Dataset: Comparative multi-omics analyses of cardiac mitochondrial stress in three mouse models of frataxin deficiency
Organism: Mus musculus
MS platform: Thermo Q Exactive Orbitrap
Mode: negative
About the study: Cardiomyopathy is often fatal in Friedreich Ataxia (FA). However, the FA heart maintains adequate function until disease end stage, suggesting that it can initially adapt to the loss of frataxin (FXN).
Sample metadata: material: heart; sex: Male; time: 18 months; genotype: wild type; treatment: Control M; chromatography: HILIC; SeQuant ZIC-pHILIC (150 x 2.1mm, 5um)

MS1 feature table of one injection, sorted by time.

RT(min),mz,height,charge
10.54,248.915,4.6e4,-
10.54,252.015,3.9e4,-
10.56,112.040,1.1e5,-
10.56,382.074,1.0e5,-
10.56,81.953,9.7e4,-
10.56,124.343,8.0e4,-
10.56,138.031,7.0e4,-
10.56,80.965,2.7e4,-
10.58,415.102,9.0e4,-
10.58,135.050,8.7e4,-
10.58,123.009,8.6e4,-
10.58,93.972,8.4e4,-
10.58,97.040,2.6e4,-
10.60,124.197,1.3e5,-
10.60,938.598,1.2e5,-
10.60,98.036,8.5e4,-
10.60,131.071,7.7e4,-
10.60,507.088,3.3e4,-
10.60,233.030,3.3e4,-
10.62,141.030,1.3e5,-
10.62,112.055,8.0e4,-
10.62,171.102,7.0e4,-
10.62,411.983,6.3e4,-
10.62,200.997,2.9e4,-
10.63,145.017,1.3e5,-
10.63,135.045,1.2e5,-
10.63,292.058,1.1e5,-
10.63,99.020,6.8e4,-
10.63,572.079,6.7e4,-
10.63,107.025,6.7e4,-
10.63,433.113,4.8e4,-
10.63,257.176,4.4e4,-
10.63,189.030,4.0e4,-
10.65,178.014,5.7e4,-
10.65,113.061,4.5e4,-
10.65,646.047,4.2e4,-
10.67,227.065,8.5e4,-
10.67,166.051,6.3e4,-
10.67,180.066,5.4e4,-
10.67,177.030,4.5e4,-
10.67,185.082,4.5e4,-
10.67,124.999,4.0e4,-
10.67,272.999,3.1e4,-
10.69,432.129,9.8e4,-
10.69,270.101,5.1e4,-
10.69,83.025,4.0e4,-
10.69,112.083,3.1e4,-
10.69,165.067,2.9e4,-
10.69,203.023,2.5e4,-
10.71,128.030,9.1e4,-
10.71,128.040,8.6e4,-
10.71,128.031,7.2e4,-
10.71,152.046,6.3e4,-
10.71,112.048,5.3e4,-
10.71,129.032,5.2e4,-
10.71,163.015,5.2e4,-
10.71,808.169,4.1e4,-
10.71,89.045,3.7e4,-
10.71,113.989,3.5e4,-
10.71,127.034,3.4e4,-
10.71,101.035,3.1e4,-
10.71,123.028,3.0e4,-
10.71,253.093,2.9e4,-
10.71,303.051,2.5e4,-
10.71,465.138,2.5e4,-
10.73,312.999,8.8e4,-
10.73,184.061,6.3e4,-
10.73,89.002,3.5e4,-
10.73,94.980,3.2e4,-
10.73,99.045,3.2e4,-
10.73,174.992,2.9e4,-
10.73,196.061,2.2e4,-
10.75,912.129,1.5e5,1
10.75,183.035,1.1e5,-
10.75,425.568,9.0e4,-
10.75,127.999,6.4e4,-
10.75,183.963,5.0e4,-
10.75,140.046,4.0e4,-
10.75,124.051,3.7e4,-
10.75,125.047,3.1e4,-
10.75,146.017,2.5e4,-
10.77,406.120,7.4e4,-
10.77,256.049,6.9e4,-
10.77,137.892,5.4e4,-
10.77,218.006,3.3e4,-
10.77,326.064,3.0e4,-
10.77,172.001,2.9e4,-
10.77,210.983,2.8e4,-
10.79,110.976,1.3e5,-
10.79,72.993,1.1e5,-
10.79,214.996,1.1e5,-
10.79,122.976,8.3e4,-
10.79,809.096,6.7e4,-
10.79,174.041,6.7e4,-
10.79,131.041,6.4e4,-
10.79,89.027,6.3e4,-
10.79,80.965,5.8e4,-
10.79,140.986,4.3e4,-
10.79,404.104,3.9e4,-
10.79,139.040,3.4e4,-
